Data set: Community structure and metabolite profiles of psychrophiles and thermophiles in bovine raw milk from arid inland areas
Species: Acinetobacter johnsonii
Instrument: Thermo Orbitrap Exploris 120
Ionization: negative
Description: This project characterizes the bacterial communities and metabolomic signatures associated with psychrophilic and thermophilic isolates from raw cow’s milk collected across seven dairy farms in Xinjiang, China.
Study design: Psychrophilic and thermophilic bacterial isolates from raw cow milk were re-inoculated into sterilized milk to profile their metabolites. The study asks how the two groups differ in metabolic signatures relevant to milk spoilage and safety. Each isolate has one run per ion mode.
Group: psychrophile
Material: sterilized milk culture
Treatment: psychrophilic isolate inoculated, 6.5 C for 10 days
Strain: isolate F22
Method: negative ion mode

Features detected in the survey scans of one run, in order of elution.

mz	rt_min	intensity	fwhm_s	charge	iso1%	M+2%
130.999	0.87	2.9e4	2	-	-	-
219.052	0.87	2.7e4	2	-	-	-
275.079	0.87	2.2e4	2	-	-	-
246.111	0.87	2.0e4	1	-	-	-
201.114	0.87	1.8e4	3	-	-	-
464.919	0.87	1.4e4	2	-	-	-
172.099	0.87	1.4e4	3	-	-	-
215.130	0.87	1.3e4	3	-	-	-
227.104	0.87	1.3e4	2	-	-	-
291.043	0.87	1.1e4	2	-	-	-
396.931	0.87	1.1e4	1	-	-	-
390.135	0.87	1.1e4	3	-	-	-
274.082	0.87	1.1e4	2	-	-	-
201.089	0.87	1.0e4	2	-	-	-
293.177	0.87	1.0e4	2	-	-	-
225.114	0.87	9.7e3	9	-	-	-
532.907	0.87	9.6e3	2	-	-	-
154.991	0.88	4.9e4	2	-	-	-
210.978	0.88	2.3e4	2	-	-	-
300.182	0.88	2.3e4	2	-	-	-
180.067	0.88	1.9e4	2	-	-	-
208.942	0.88	1.1e4	2	-	-	-
209.046	0.88	9.9e3	2	-	-	-
163.041	0.88	9.9e3	9	-	-	-
126.996	0.88	9.7e3	3	-	-	-
292.040	0.88	3.7e4	2	-	-	-
324.915	0.88	2.3e4	7	-	-	-
138.057	0.88	2.0e4	3	-	-	-
166.051	0.88	1.8e4	3	-	-	-
144.924	0.88	1.7e4	4	-	-	-
226.922	0.88	1.5e4	3	-	-	-
153.995	0.88	1.4e4	2	-	-	-
157.087	0.88	1.2e4	8	-	-	-
154.999	0.88	1.1e4	4	-	-	-
199.098	0.88	1.1e4	5	-	-	-
157.051	0.88	9.8e3	5	-	-	-
171.982	0.89	1.1e5	3	-	-	-
316.949	0.89	7.7e4	9	-	-	-
452.924	0.89	3.0e4	7	-	-	-
113.989	0.89	2.7e4	8	-	-	-
241.084	0.89	2.4e4	3	-	-	-
164.036	0.89	2.2e4	5	-	-	-
604.832	0.89	1.6e4	4	-	-	-
190.956	0.89	1.3e4	8	-	-	-
192.067	0.89	1.1e4	7	-	-	-
369.160	0.89	9.8e3	12	-	-	-
490.901	0.89	9.9e4	7	1	9	-
100.934	0.89	7.6e4	5	-	-	-
528.878	0.89	6.1e4	6	-	-	-
568.871	0.89	3.6e4	6	-	-	-
634.843	0.89	3.3e4	6	1	30	-
130.945	0.89	2.1e4	4	-	-	-
498.868	0.89	1.9e4	5	-	-	-
704.846	0.89	1.7e4	5	-	-	-
532.862	0.89	1.4e4	3	-	-	-
674.836	0.89	1.4e4	6	-	-	-
192.979	0.89	1.2e4	1	-	-	-
296.101	0.89	1.1e4	2	-	-	-
710.795	0.89	9.5e3	3	-	-	-
326.931	0.90	6.4e4	9	-	-	-
530.894	0.90	6.2e4	6	-	-	-
392.903	0.90	4.9e4	8	-	-	-
384.936	0.90	4.5e4	9	-	-	-
500.883	0.90	2.7e4	7	-	-	-
664.854	0.90	2.3e4	6	1	22	-
287.089	0.90	2.0e4	3	-	-	-
513.873	0.90	1.6e4	3	-	-	-
152.979	0.90	1.4e4	6	-	-	-
606.849	0.90	1.4e4	5	-	-	-
600.850	0.90	1.1e4	3	-	-	-
354.926	0.90	1.2e5	9	-	-	-
101.025	0.90	1.0e5	2	-	-	-
460.891	0.90	5.2e4	7	1	14	-
180.974	0.90	4.9e4	9	-	-	-
598.882	0.90	3.3e4	5	-	-	-
220.966	0.90	3.1e4	8	-	-	-
740.807	0.90	1.6e4	5	-	-	-
770.819	0.90	1.6e4	4	-	-	-
742.823	0.90	1.3e4	6	-	-	-
364.908	0.90	1.3e4	5	-	-	-
838.806	0.90	1.2e4	5	-	-	-
808.797	0.90	1.2e4	6	-	-	-
800.830	0.90	1.2e4	5	-	-	-
547.868	0.90	1.2e4	5	-	-	-
422.913	0.91	1.1e5	7	-	-	-
462.906	0.91	8.3e4	7	-	-	-
356.941	0.91	7.6e4	8	-	-	-
558.889	0.91	5.9e4	7	1	15	-
566.855	0.91	3.2e4	5	1	37	-
626.877	0.91	3.1e4	6	-	-	-
636.859	0.91	2.5e4	5	-	-	-
702.831	0.91	1.9e4	5	1	36	-
672.818	0.91	1.9e4	3	1	42	-
612.842	0.91	1.5e4	5	-	-	-
666.870	0.91	1.4e4	4	-	-	-
183.030	0.91	1.3e4	6	-	-	-
563.879	0.91	1.3e4	2	-	-	-
712.811	0.91	1.1e4	4	-	-	-
479.879	0.91	9.7e3	4	-	-	-
619.837	0.91	9.7e3	4	-	-	-
394.918	0.91	8.7e4	8	-	-	-
248.961	0.91	8.2e4	10	-	-	-
288.954	0.91	7.9e4	9	-	-	-
424.929	0.91	5.3e4	8	-	-	-
258.943	0.91	2.8e4	9	-	-	-
432.896	0.91	2.1e4	7	-	-	-
520.912	0.91	1.9e4	7	-	-	-
410.892	0.91	1.8e4	6	-	-	-
478.880	0.91	1.7e4	7	-	-	-
694.865	0.91	1.3e4	6	-	-	-
476.865	0.91	1.2e4	4	-	-	-
581.861	0.91	1.2e4	3	1	60	-
772.834	0.91	1.1e4	4	-	-	-
582.831	0.91	1.1e4	5	-	-	-
408.877	0.91	1.0e4	8	-	-	-
688.795	0.91	1.0e4	6	-	-	-
585.843	0.91	1.0e4	4	-	-	-
494.884	0.91	9.8e3	3	-	-	-
615.855	0.91	9.7e3	3	1	62	-
218.950	0.92	4.8e4	11	-	-	-
596.867	0.92	4.1e4	6	1	26	-
492.918	0.92	2.5e4	6	-	-	-
128.960	0.92	2.2e4	7	-	-	-
544.853	0.92	1.8e4	6	-	-	-
574.865	0.92	1.4e4	6	-	-	-
302.912	0.92	1.4e4	9	-	-	-
529.884	0.92	1.4e4	5	-	-	-
114.990	0.92	1.1e4	6	-	-	-
609.844	0.92	9.9e3	3	-	-	-
810.810	0.92	9.8e3	5	-	-	-
286.938	0.92	8.2e4	9	1	7	-
506.875	0.92	2.3e4	7	-	-	-
370.900	0.92	2.0e4	6	-	-	-
546.868	0.92	1.7e4	5	-	-	-
732.842	0.92	1.4e4	6	-	-	-
756.782	0.92	1.2e4	5	-	-	-
128.981	0.92	1.1e4	5	-	-	-
584.845	0.92	1.0e4	8	-	-	-
628.830	0.92	1.0e4	4	-	-	-
438.887	0.93	1.9e4	7	-	-	-
372.915	0.93	9.9e3	7	-	-	-
342.905	0.94	1.3e4	7	-	-	-
650.818	0.94	1.1e4	6	1	61	-
696.811	0.95	9.7e3	2	-	-	-
786.794	0.95	9.6e3	5	-	-	-
604.883	0.96	2.3e4	11	1	36	-
688.847	0.96	1.2e4	6	-	-	-
145.099	0.96	1.1e4	9	-	-	-
672.871	0.96	1.9e4	10	-	-	-
213.086	0.96	1.2e4	12	-	-	-
156.978	0.96	1.0e4	22	-	-	-
740.857	0.96	1.0e4	10	-	-	-
484.884	0.98	2.6e4	9	-	-	-
536.894	0.98	3.0e4	10	1	25	-
552.872	0.98	2.1e4	7	-	-	-
146.966	0.98	2.0e4	6	-	-	-
468.907	0.99	3.8e4	9	1	23	22
101.025	1.00	1.1e5	6	-	-	-
400.919	1.00	1.4e4	7	-	-	-
620.859	1.00	1.3e4	7	-	-	-
278.931	1.00	1.5e4	9	-	-	-
273.884	1.01	1.6e5	11	-	-	-
582.887	1.01	1.1e4	8	-	-	-
166.999	1.01	1.0e4	20	-	-	-
446.909	1.01	2.8e4	10	-	-	-
228.964	1.01	1.1e4	10	-	-	-
274.881	1.02	6.3e4	51	-	-	-
362.942	1.02	5.6e4	9	-	-	-
430.929	1.02	2.9e4	10	-	-	-
258.024	1.02	1.4e4	8	-	-	-
232.925	1.02	4.4e4	10	-	-	-
350.924	1.02	1.5e4	9	-	-	-
194.891	1.02	1.3e4	9	-	-	-
165.041	1.02	1.1e4	11	-	-	-
418.912	1.02	1.1e4	7	-	-	-
117.929	1.03	1.3e5	8	-	-	-
194.895	1.03	3.9e4	69	-	-	-
173.958	1.03	3.3e4	11	1	14	-
416.896	1.03	2.0e4	10	-	-	-
310.903	1.03	9.9e3	7	-	-	-
270.890	1.03	4.5e4	11	-	-	-
378.919	1.03	3.3e4	9	-	-	-
241.034	1.03	2.9e4	11	-	-	-
428.839	1.03	1.2e4	9	-	-	-
275.881	1.03	1.2e4	11	-	-	-
310.932	1.04	2.8e4	13	-	-	-
337.016	1.04	1.5e4	10	-	-	-
350.861	1.05	1.1e5	10	1	26	14
218.964	1.05	6.9e4	12	-	-	-
598.865	1.05	1.4e4	6	-	-	-
405.004	1.05	1.2e4	10	-	-	-
518.985	1.05	1.1e4	10	-	-	-
170.018	1.05	1.1e4	24	-	-	-
101.025	1.05	1.1e5	2	-	-	-
242.944	1.05	4.0e4	23	-	-	-
313.932	1.05	2.5e4	8	1	27	-
269.029	1.05	2.4e4	36	-	-	-
226.967	1.06	5.4e4	26	-	-	-
294.954	1.06	4.0e4	17	-	-	-
530.876	1.06	2.0e4	7	-	-	-
